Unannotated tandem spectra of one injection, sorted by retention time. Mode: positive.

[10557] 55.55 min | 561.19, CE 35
339.392,27 439.704,37 449.440,42 478.421,14 485.270,30 525.231,15 541.150,13 542.528,100 543.396,21 544.223,10

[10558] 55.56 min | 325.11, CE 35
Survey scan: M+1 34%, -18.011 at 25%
211.966,3 237.012,2 268.161,100 269.157,42 271.294,4 288.916,9 307.197,6

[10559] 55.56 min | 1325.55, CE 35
474.081,49 498.168,100 903.469,65

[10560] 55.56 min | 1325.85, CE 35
417.983,55 438.132,100 633.902,32 772.300,58 1226.965,72

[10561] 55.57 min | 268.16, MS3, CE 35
212.121,100 252.291,5

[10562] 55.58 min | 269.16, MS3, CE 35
130.368,3 213.114,100 253.198,7 254.424,3

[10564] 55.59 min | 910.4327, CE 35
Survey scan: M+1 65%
539.309,56 539.936,8 604.263,21 632.230,100 652.547,13 820.245,20 860.420,12 861.657,18 890.563,19 892.503,11

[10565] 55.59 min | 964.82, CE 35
401.314,13 531.194,12 593.183,11 706.326,25 919.750,100 920.537,4 933.911,66 946.623,19 955.932,14

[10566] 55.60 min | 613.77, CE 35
335.050,18 436.361,20 438.331,21 480.858,17 515.495,17 536.086,32 538.887,40 554.456,27 595.569,100 602.247,79

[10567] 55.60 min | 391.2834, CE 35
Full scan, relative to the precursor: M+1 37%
149.093,100 149.964,51 166.911,50 168.104,64 179.079,30 255.129,53 279.074,30 338.991,35 343.341,74 374.423,87

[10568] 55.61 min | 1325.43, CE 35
792.485,65 858.187,37 894.163,15 1087.791,53 1196.272,61 1288.006,100

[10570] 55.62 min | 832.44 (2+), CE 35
508.569,23 607.277,70 705.423,21 738.498,18 870.534,57 908.353,49 948.595,43 1057.618,100 1061.494,17 1638.315,12

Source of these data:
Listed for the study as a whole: food metagenome, blank sample
MS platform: LTQ-FT (Thermo Fisher Scientific)
This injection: organism: food metagenome; food: Lactic acid bacteria beverages
Dataset: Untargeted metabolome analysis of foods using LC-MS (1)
